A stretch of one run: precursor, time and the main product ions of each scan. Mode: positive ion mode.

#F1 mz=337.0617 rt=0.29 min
ProductMz	Abund
132.0031	186
138.0526	73
175.0453	99
203.0766	146
204.0243	313
217.0559	74
233.0508	72
247.0663	77
279.0560	183
337.0615	999

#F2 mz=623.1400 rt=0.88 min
ProductMz	Abund
78.1040	50
125.0246	51
186.8323	76
225.0537	84
243.0651	201
269.0407	56
287.0554	432
305.0640	126
331.0443	999

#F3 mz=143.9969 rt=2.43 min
ProductMz	Abund
79.0181	31
84.9598	999
97.0076	221
102.0129	36
102.9702	248
120.0236	515
120.9807	110
121.9662	32
122.0192	649

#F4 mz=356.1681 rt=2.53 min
ProductMz	Abund
90.9767	32
267.7120	25
356.1698	999

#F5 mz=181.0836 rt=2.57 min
ProductMz	Abund
56.9652	999
97.9914	235
116.0017	387
116.9722	556
118.0890	59
134.0120	115
139.9885	66
140.0680	288
140.9513	110
181.0841	237

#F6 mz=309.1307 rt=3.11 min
ProductMz	Abund
55.0547	28
74.0355	23
124.0678	28
290.1753	30
309.1306	999

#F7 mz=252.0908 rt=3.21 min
ProductMz	Abund
53.9403	43
206.9970	52
229.0749	999
247.0857	335

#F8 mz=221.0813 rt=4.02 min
ProductMz	Abund
90.9766	167
105.0711	39
116.0018	174
134.0125	106
156.9694	94
172.1148	73
221.0804	999

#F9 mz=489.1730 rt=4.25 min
ProductMz	Abund
172.9425	251
190.9531	258
195.9605	56
327.1627	72
345.1732	87
363.1833	79
407.1210	152
425.1316	279
443.1413	999
444.1451	92

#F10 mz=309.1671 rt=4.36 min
ProductMz	Abund
64.8879	68
161.1596	63
262.2180	85
290.2120	99
309.1692	999

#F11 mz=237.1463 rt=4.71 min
ProductMz	Abund
67.0545	34
81.0700	43
95.0858	45
105.8587	34
109.0647	49
119.0851	39
129.8968	36
136.1114	33
178.1225	999
237.1461	506

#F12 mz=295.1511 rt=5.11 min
ProductMz	Abund
67.0546	69
81.0701	55
83.0857	54
95.0850	53
109.1014	58
121.1009	58
123.1165	63
161.0628	57
277.2157	114
295.1514	999

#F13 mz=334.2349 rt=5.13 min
ProductMz	Abund
67.0677	84
71.0181	87
86.1025	84
95.8842	85
277.2358	95
316.2630	907
334.2348	999

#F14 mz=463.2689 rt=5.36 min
ProductMz	Abund
75.9542	33
85.1215	30
191.1071	36
205.1208	40
463.2662	999

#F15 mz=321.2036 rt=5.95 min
ProductMz	Abund
113.8905	60
226.9781	76
230.1233	68
270.3073	58
321.2045	999

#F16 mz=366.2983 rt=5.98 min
ProductMz	Abund
306.7708	57
307.8285	61
366.2981	999

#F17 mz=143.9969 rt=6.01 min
ProductMz	Abund
56.9652	123
62.9293	158
70.0129	147
79.0180	999
84.9597	552
88.0231	680
102.9703	138
120.0234	97
121.9660	875
122.0191	478

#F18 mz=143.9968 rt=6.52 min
ProductMz	Abund
56.9652	140
60.9581	111
62.9294	171
70.0130	105
79.0180	999
84.9597	290
88.0232	630
102.9700	103
121.9660	850
122.0191	203

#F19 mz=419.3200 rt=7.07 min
ProductMz	Abund
112.0172	52
186.9811	62
245.2248	67
264.0557	62
337.2065	120
355.2161	999
356.2180	91
373.2251	539

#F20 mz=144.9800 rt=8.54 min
ProductMz	Abund
62.9294	216
103.9554	104
120.9650	22
121.9661	999
144.9824	40

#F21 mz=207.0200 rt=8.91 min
ProductMz	Abund
113.9637	54
115.9640	999
116.9719	50
133.9745	432
148.0866	47
156.9905	43
165.1133	69
165.9906	55
166.0976	31
184.0016	130

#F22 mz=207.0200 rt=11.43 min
ProductMz	Abund
115.9640	999
116.9717	45
133.9745	361
156.9906	41
165.9910	59
184.0014	107

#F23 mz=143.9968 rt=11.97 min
ProductMz	Abund
56.9652	148
62.9294	202
70.0128	112
79.0180	847
84.9598	697
88.0232	623
102.9702	207
120.9649	278
121.9661	999
122.0192	288

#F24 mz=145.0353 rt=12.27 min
ProductMz	Abund
62.9295	43
84.9598	155
97.0076	92
102.9703	34
104.0086	21
120.9809	23
121.9662	271
122.0192	999

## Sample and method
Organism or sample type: Homo sapiens
Mass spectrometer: Q Exactive
Material: blood plasma
Clinical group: sleep deprivation
Method: C18 positive mode Q Exactive
Time: Visit1
Sampling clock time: 11:15
Extract: methanol-water (4:1)
Project: ONR Primary - Human-Plasma
Repository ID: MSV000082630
